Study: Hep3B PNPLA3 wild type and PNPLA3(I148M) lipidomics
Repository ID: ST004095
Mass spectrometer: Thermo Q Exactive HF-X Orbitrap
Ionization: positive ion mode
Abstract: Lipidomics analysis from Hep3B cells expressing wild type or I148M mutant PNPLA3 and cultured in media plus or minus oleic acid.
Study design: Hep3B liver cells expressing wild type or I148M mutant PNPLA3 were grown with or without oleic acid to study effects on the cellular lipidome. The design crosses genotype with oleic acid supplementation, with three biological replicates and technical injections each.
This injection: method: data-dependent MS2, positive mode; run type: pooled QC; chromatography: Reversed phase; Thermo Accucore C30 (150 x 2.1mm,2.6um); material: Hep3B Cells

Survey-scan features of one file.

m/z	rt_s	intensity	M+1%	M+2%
656.5947	969	3.7e5	-	-
657.5957	969	2.6e5	-	-
638.6556	969	2.0e5	-	-
892.6787	971	2.4e5	62	-
824.6154	971	1.7e6	53	20
810.6858	971	3.2e5	45	19
1152.7972	972	3.6e5	66	28
1162.8180	974	2.2e5	64	29
792.6714	980	2.4e5	77	-
815.6941	981	1.8e6	36	10
835.6654	981	3.2e5	57	-
820.7024	981	2.3e5	61	21
608.5972	981	1.9e5	38	-
1007.2880	981	3.5e5	-	-
590.5866	981	3.3e5	45	-
980.2774	982	2.9e6	97	89
1008.3007	982	4.8e5	82	76
939.8477	987	3.7e5	65	26
661.5162	987	2.8e5	-	-
647.5489	987	1.7e5	21	-
645.5422	988	1.8e6	-	-
1294.1106	989	3.2e5	96	44
1136.8018	989	2.8e6	66	27
367.3202	989	2.3e6	26	4
1153.8285	989	5.4e5	65	29
632.6328	989	4.0e5	45	15
1118.7911	989	3.6e5	68	27
832.6210	989	2.1e5	42	-
814.6346	989	2.0e5	-	-
1158.7839	990	3.8e5	79	29
693.6128	990	2.6e5	-	-
687.5318	990	5.9e5	44	14
680.6176	990	4.1e5	41	-
1320.1260	990	3.5e5	87	40
708.6490	990	3.1e5	52	13
722.6650	990	1.8e5	56	-
631.5652	990	2.7e6	46	11
339.2889	990	1.6e6	25	-
827.6994	990	8.0e5	57	18
649.5759	990	3.6e5	41	14
